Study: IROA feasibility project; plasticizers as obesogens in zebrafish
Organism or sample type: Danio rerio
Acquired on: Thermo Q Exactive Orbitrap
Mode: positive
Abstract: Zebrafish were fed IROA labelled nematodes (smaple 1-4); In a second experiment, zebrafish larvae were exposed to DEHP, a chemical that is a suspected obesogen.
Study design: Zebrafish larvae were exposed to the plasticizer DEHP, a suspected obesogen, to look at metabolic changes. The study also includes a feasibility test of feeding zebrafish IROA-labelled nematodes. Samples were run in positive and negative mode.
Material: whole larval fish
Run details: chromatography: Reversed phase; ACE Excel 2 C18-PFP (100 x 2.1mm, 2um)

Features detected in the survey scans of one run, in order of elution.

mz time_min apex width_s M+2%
144.992 2.51 9.1e4 332 -
216.054 2.51 7.4e4 4 -
90.110 2.52 7.0e4 3 -
260.574 2.52 6.6e4 4 -
133.099 2.52 2.2e5 4 -
139.119 2.52 1.3e5 4 -
160.104 2.52 2.6e5 4 -
145.954 2.52 5.0e4 240 -
110.009 2.53 2.0e5 263 -
140.126 2.53 1.6e5 4 -
348.068 2.53 9.1e4 4 -
148.039 2.53 5.3e4 286 -
140.961 2.53 5.2e4 218 -
76.039 2.54 5.1e4 65 -
81.014 2.54 7.5e4 19 -
126.990 2.55 1.1e5 274 -
166.073 2.57 9.0e4 4 -
247.128 2.67 5.6e4 5 -
142.123 2.70 1.0e5 6 -
175.107 2.73 8.1e4 5 -
267.058 2.74 2.6e5 4 -
183.042 2.74 7.4e4 4 -
329.029 2.74 5.5e4 5 -
133.049 2.74 5.2e4 4 -
171.534 2.75 3.8e5 4 -
88.076 2.84 1.0e5 2 -
121.040 2.88 2.1e5 4 -
90.020 2.91 7.3e4 217 -
88.076 2.92 1.2e5 54 -
160.133 2.96 2.0e5 6 -
159.113 2.99 5.4e4 6 -
180.051 3.07 4.7e4 4 -
198.062 3.08 5.8e4 4 -
181.060 3.08 5.4e4 4 -
201.039 3.10 6.2e4 5 -
153.052 3.12 1.0e5 7 -
113.060 3.13 9.7e4 7 -
181.035 3.13 6.8e4 5 -
240.109 3.14 1.3e5 5 -
238.092 3.15 3.0e5 5 -
164.056 3.15 6.5e4 4 -
239.101 3.16 2.9e5 5 -
165.064 3.16 6.7e4 4 -
260.075 3.18 6.0e4 4 -
197.507 3.18 4.9e4 5 -
209.015 3.19 1.0e5 5 -
324.081 3.19 5.6e4 4 -
304.066 3.19 1.1e5 4 -
344.057 3.20 3.0e5 5 -
323.080 3.20 2.3e5 5 -
180.515 3.21 7.7e4 5 -
79.520 3.37 9.0e4 36 -
129.064 3.37 1.0e5 5 -
266.032 3.37 8.6e4 5 -
272.053 3.37 5.8e4 5 -
119.049 3.38 1.1e5 4 -
125.069 3.38 5.2e4 5 -
204.063 3.39 3.9e5 4 -
123.044 3.39 2.5e5 5 -
210.083 3.39 2.1e5 4 -
187.098 3.39 1.8e5 5 -
107.049 3.39 5.8e4 6 -
147.044 3.39 8.4e4 5 -
190.105 3.40 6.2e4 5 -
167.977 3.43 1.1e5 318 -
113.023 3.44 5.3e4 6 -
166.073 3.48 7.4e4 5 -
159.535 3.55 1.4e5 5 -
130.017 3.55 6.6e4 274 -
202.034 3.55 1.8e5 5 -
182.067 3.55 1.1e5 5 -
139.021 3.55 5.6e4 5 -
226.057 3.56 8.9e4 5 -
148.026 3.56 2.9e5 5 -
181.060 3.56 2.3e5 5 -
150.529 3.56 4.9e4 5 -
169.047 3.60 1.5e5 5 -
101.060 3.60 1.1e5 6 -
147.065 3.60 1.0e5 5 -
122.528 3.60 5.1e4 5 -
187.986 3.61 1.0e5 284 -
131.533 3.61 4.9e4 5 -
154.941 3.75 4.9e4 234 -
140.982 3.77 8.4e4 281 -
232.128 3.79 8.2e4 5 -
317.081 3.80 2.8e5 5 4
113.038 3.80 8.9e4 5 -
136.543 3.81 6.0e4 5 -
159.545 3.81 6.0e4 6 -
88.076 3.81 1.1e5 5 -
192.159 3.85 4.9e4 8 -
79.520 3.90 7.6e4 54 -
90.977 3.93 9.8e4 166 -
139.087 3.99 6.3e4 5 -
88.076 4.00 1.1e5 8 -
88.076 4.09 1.1e5 4 -
139.037 4.15 5.1e4 5 -
99.044 4.15 8.4e4 6 -
90.977 4.16 9.4e4 15 -
190.002 4.17 5.3e4 185 -
151.096 4.18 1.5e5 6 -
173.078 4.19 4.1e5 6 -
196.154 4.19 5.3e4 5 -
81.014 4.35 5.1e4 95 -
137.987 4.39 1.2e5 309 -
90.977 4.41 9.4e4 22 -
88.076 4.43 1.1e5 18 -
88.525 4.49 1.1e5 296 -
79.520 4.51 8.3e4 10 -
88.076 4.57 1.1e5 47 -
138.986 4.69 9.9e4 306 -
157.973 4.70 9.5e4 204 -
105.003 4.70 5.4e4 182 -
106.992 4.71 5.5e4 222 -
258.075 4.75 7.4e4 7 -
205.126 4.85 1.2e5 8 -
90.977 4.85 9.9e4 24 -
146.029 4.85 5.8e4 191 -
99.003 4.87 7.5e4 226 -
141.978 4.88 1.2e5 297 -
83.022 4.93 4.1e5 228 -
100.112 4.93 6.1e4 7 -
125.003 4.96 5.7e4 183 -
120.981 4.98 1.7e5 182 -
97.008 4.99 4.7e4 182 -
148.977 5.03 2.9e5 378 -
116.966 5.09 1.7e5 226 -
258.075 5.10 2.8e5 8 -
258.577 5.11 7.7e4 7 -
129.020 5.12 5.2e4 272 -
126.998 5.13 5.8e4 188 -
162.008 5.14 1.1e5 191 -
166.986 5.18 7.3e4 176 -
200.972 5.22 6.5e4 255 -
88.076 5.28 1.0e5 9 -
276.070 5.30 3.6e5 6 -
236.077 5.30 3.3e5 6 -
255.093 5.30 1.6e5 7 -
161.969 5.30 9.8e4 283 -
90.977 5.30 8.7e4 27 -
175.020 5.30 7.6e4 5 -
210.062 5.30 4.8e4 6 -
155.526 5.30 1.4e5 6 -
165.034 5.30 4.6e4 6 -
167.034 5.31 2.5e5 7 -
338.041 5.31 9.9e4 6 -
88.076 5.39 9.9e4 3 -
88.076 5.52 1.1e5 7 -
126.027 5.56 4.9e4 157 -
88.076 5.60 1.1e5 3 -
147.112 5.61 4.9e4 7 -
152.071 5.61 3.9e5 7 -
184.985 5.62 2.4e5 333 -
82.537 5.63 1.2e5 4 -
88.076 5.64 9.7e4 2 -
81.014 5.64 4.8e4 11 -
90.976 5.64 9.8e4 118 -
186.980 5.73 9.4e4 329 -
150.014 5.75 1.3e5 358 -
151.035 5.76 1.6e5 112 -
172.956 5.78 5.2e4 161 -
211.002 5.81 6.4e4 39 -
79.520 5.83 8.1e4 61 -
83.022 5.84 2.2e5 11 -
247.128 5.84 6.0e4 5 -
220.116 5.89 8.8e4 4 -
88.076 5.90 1.1e5 20 -
228.133 5.90 1.9e5 4 -
83.536 5.90 5.7e4 11 -
311.122 5.91 7.2e4 4 -
122.547 5.92 6.1e4 1 -
88.521 5.92 5.7e4 92 -
79.520 5.92 7.5e4 1 -
90.548 5.93 5.5e4 27 -
134.045 5.94 1.3e5 46 -
81.014 5.94 4.8e4 17 -
116.071 5.95 1.5e5 5 -
244.129 5.95 8.9e4 3 -
180.100 5.95 6.9e4 3 -
83.037 5.95 5.0e4 3 -
79.520 5.98 7.7e4 8 -
147.112 5.98 5.6e4 3 -
229.154 5.98 4.9e4 3 -
90.503 6.00 6.0e4 28 -
224.127 6.02 5.1e4 15 -
202.179 6.03 2.1e5 2 -
209.054 6.03 1.2e5 3 -
208.047 6.03 3.3e5 3 -
83.022 6.03 1.3e5 4 -
210.062 6.03 6.8e4 3 -
115.039 6.05 5.0e4 6 -
91.524 6.06 6.4e4 24 -
307.043 6.08 2.3e5 3 -
138.043 6.08 3.0e5 3 -
157.083 6.08 9.4e4 4 -
133.049 6.08 7.7e4 3 -
154.021 6.08 6.5e4 2 -
327.141 6.08 5.7e4 3 -
257.045 6.08 5.5e4 3 -
537.167 6.09 2.6e5 2 6
163.026 6.09 2.5e5 3 -
174.534 6.09 1.9e5 3 -
353.039 6.09 1.2e5 3 -
314.145 6.09 9.6e4 3 -
271.104 6.09 7.3e4 3 -
315.092 6.09 5.5e4 2 -
422.101 6.09 4.7e4 2 -
408.149 6.10 2.5e5 3 -
271.091 6.10 1.1e5 3 -
124.076 6.11 8.2e4 3 -
83.536 6.11 7.2e4 10 -
83.037 6.12 5.8e4 10 -
129.536 6.17 8.9e4 3 -
143.070 6.17 7.0e4 3 -
125.060 6.18 1.7e5 3 -
183.063 6.18 1.7e5 3 -
90.521 6.18 6.2e4 2 -
161.081 6.18 5.1e4 3 -
83.037 6.19 5.8e4 5 -
88.076 6.20 1.3e5 10 -
239.102 6.21 7.1e4 3 -
195.110 6.21 5.7e4 3 -
122.547 6.22 9.0e4 2 -
83.536 6.22 7.0e4 2 -
206.102 6.22 8.6e4 3 -
82.022 6.22 5.0e4 9 -
90.550 6.22 4.9e4 7 -
85.076 6.23 7.8e4 15 -
202.093 6.23 4.9e4 2 -
306.081 6.23 2.5e5 3 -
102.055 6.23 7.7e4 72 -
83.037 6.23 5.3e4 1 -
99.014 6.24 8.7e4 18 -
162.002 6.24 6.7e4 85 -
76.039 6.24 5.3e4 211 -
83.536 6.24 8.2e4 5 -
241.155 6.24 6.6e4 4 -
108.518 6.24 6.3e4 15 -
90.504 6.24 5.1e4 2 -
190.993 6.25 8.7e4 113 -
113.963 6.25 3.1e5 97 -
186.956 6.26 1.4e5 179 -
89.507 6.26 1.1e5 11 -
77.999 6.26 6.5e4 41 -
138.092 6.26 5.5e4 2 -
103.054 6.26 2.8e5 3 -
131.081 6.26 2.7e5 48 -
155.080 6.26 2.4e5 3 -
125.097 6.26 2.3e5 3 -
158.003 6.26 1.9e5 373 -
137.069 6.26 1.5e5 2 -
99.014 6.26 1.2e5 69 -
108.536 6.26 8.3e4 4 -
170.100 6.26 6.2e4 3 -
202.179 6.26 5.8e4 9 -
194.088 6.27 3.5e5 2 -
131.049 6.27 3.5e5 3 -
109.074 6.27 2.1e5 3 -
173.103 6.27 1.1e5 3 -
91.053 6.27 7.7e4 3 -
161.003 6.27 7.5e4 97 -
256.058 6.27 6.7e4 3 -
250.038 6.27 1.3e5 3 -
77.038 6.27 1.0e5 3 -
177.957 6.27 8.3e4 68 -
81.014 6.27 8.1e4 9 -
87.004 6.27 5.1e4 38 -
107.049 6.27 1.1e5 3 -
79.520 6.27 1.1e5 2 -
129.066 6.27 9.5e4 52 -
156.966 6.27 8.0e4 108 -
210.050 6.27 5.8e4 3 -
111.541 6.27 5.3e4 5 -
118.123 6.28 1.9e5 5 -
113.069 6.28 6.0e4 3 -
150.063 6.28 5.3e4 2 -
100.529 6.28 5.3e4 5 -
132.004 6.28 8.3e4 73 -
202.093 6.28 1.3e5 2 -
75.055 6.28 5.6e4 59 -
206.102 6.29 2.6e5 2 -
84.081 6.29 7.7e4 4 -
143.040 6.29 1.3e5 109 -
164.994 6.29 8.1e4 105 -
191.138 6.29 7.8e4 2 -
161.016 6.29 4.7e4 2 -
224.041 6.30 1.2e5 3 -
83.022 6.31 6.0e4 13 -
163.997 6.32 4.7e4 68 -
89.507 6.32 1.0e5 5 -
82.022 6.32 5.5e4 9 -
330.085 6.33 4.8e4 3 -
180.088 6.33 5.5e4 2 -
83.037 6.34 7.0e4 3 -
175.119 6.34 7.8e4 2 -
119.001 6.35 8.9e4 113 -
362.156 6.35 2.7e5 2 -
275.073 6.35 9.6e4 2 -
137.045 6.36 3.9e5 2 -
220.116 6.36 5.8e4 3 -
258.075 6.36 4.8e4 2 -
228.133 6.37 1.1e5 3 -
90.550 6.39 5.7e4 5 -
212.091 6.40 3.6e5 2 -
152.056 6.40 1.1e5 2 -
268.104 6.40 5.9e4 2 -
83.536 6.41 7.5e4 3 -
83.037 6.41 6.9e4 5 -
131.974 6.41 5.9e4 82 -
113.060 6.42 1.4e5 14 -
90.548 6.43 6.7e4 12 -
156.076 6.45 4.9e4 2 -
281.059 6.46 2.1e5 2 -
83.037 6.46 6.0e4 2 -
157.083 6.48 3.5e5 4 -
87.092 6.48 5.6e4 44 -
185.627 6.48 2.3e5 5 -
180.102 6.48 5.7e4 2 -
370.245 6.48 5.5e4 5 -
375.113 6.49 7.3e4 2 -
241.104 6.49 4.7e4 2 -
287.076 6.50 1.0e5 2 -
219.125 6.50 1.8e5 2 -
212.111 6.50 8.0e4 2 -
209.092 6.50 5.7e4 2 -
189.123 6.51 4.8e4 3 -
239.102 6.52 1.8e5 2 -
123.080 6.52 1.3e5 11 -
90.521 6.52 8.7e4 2 -
206.102 6.52 5.1e4 2 -
220.116 6.53 1.8e5 2 -
150.091 6.53 4.9e4 3 -
313.515 6.53 4.7e4 2 -
228.133 6.54 3.7e5 2 -
140.107 6.55 9.1e4 11 -
214.634 6.56 4.8e4 3 -
285.082 6.57 1.8e5 2 -
153.041 6.57 1.2e5 2 -
90.550 6.58 6.1e4 11 -
244.128 6.58 6.2e4 3 -
252.072 6.59 1.1e5 2 -
90.521 6.59 6.9e4 4 -
287.076 6.60 1.4e5 2 -
90.548 6.60 7.2e4 22 -
124.087 6.61 1.4e5 93 -
159.113 6.61 8.3e4 2 -
119.551 6.61 5.7e4 3 -
150.049 6.61 1.5e5 2 -
242.099 6.61 1.1e5 2 -
201.043 6.61 9.7e4 2 -
128.054 6.62 3.8e5 2 -
116.546 6.62 3.4e5 2 -
107.541 6.62 3.2e5 3 -
159.054 6.62 7.7e4 2 -
98.536 6.62 5.4e4 3 -
110.044 6.62 5.3e4 2 -
118.030 6.62 4.8e4 3 -
228.133 6.62 2.1e5 2 -
115.075 6.62 7.8e4 3 -
166.122 6.62 6.8e4 8 -
353.148 6.62 5.3e4 2 -
127.050 6.63 3.0e5 2 -
170.544 6.63 8.3e4 2 -
216.099 6.63 5.8e4 6 -
89.507 6.64 1.3e5 21 -
97.514 6.64 1.2e5 99 -
83.536 6.64 8.8e4 19 -
262.139 6.64 5.0e4 5 -
134.045 6.65 2.7e5 3 -
212.149 6.65 1.4e5 2 -
126.044 6.65 6.4e4 2 -
176.128 6.65 4.7e4 2 -
307.079 6.66 6.1e4 2 -
91.524 6.67 8.2e4 39 -
83.037 6.67 6.7e4 27 -
232.128 6.67 2.5e5 2 -
224.110 6.67 1.2e5 2 -
156.076 6.67 5.9e4 2 -
206.044 6.67 4.9e4 2 -
210.062 6.69 6.0e4 2 -
299.082 6.69 1.6e5 2 -
233.092 6.71 1.4e5 2 -
243.126 6.71 1.1e5 2 -
85.076 6.71 1.1e5 59 -
250.093 6.71 4.7e4 2 -
100.076 6.72 5.7e4 18 -
147.076 6.73 1.9e5 2 -
228.133 6.73 1.3e5 2 -
220.116 6.73 5.9e4 2 -
130.050 6.73 5.2e4 2 -
234.123 6.74 8.0e4 5 -
171.065 6.74 4.8e4 2 -
367.149 6.75 8.4e4 2 -
303.166 6.76 9.2e4 2 -
152.107 6.77 5.1e4 2 -
233.092 6.77 1.5e5 2 -
243.126 6.77 1.2e5 2 -
186.149 6.78 5.0e4 2 -
247.167 6.79 1.1e5 22 -
159.065 6.80 7.4e4 3 -
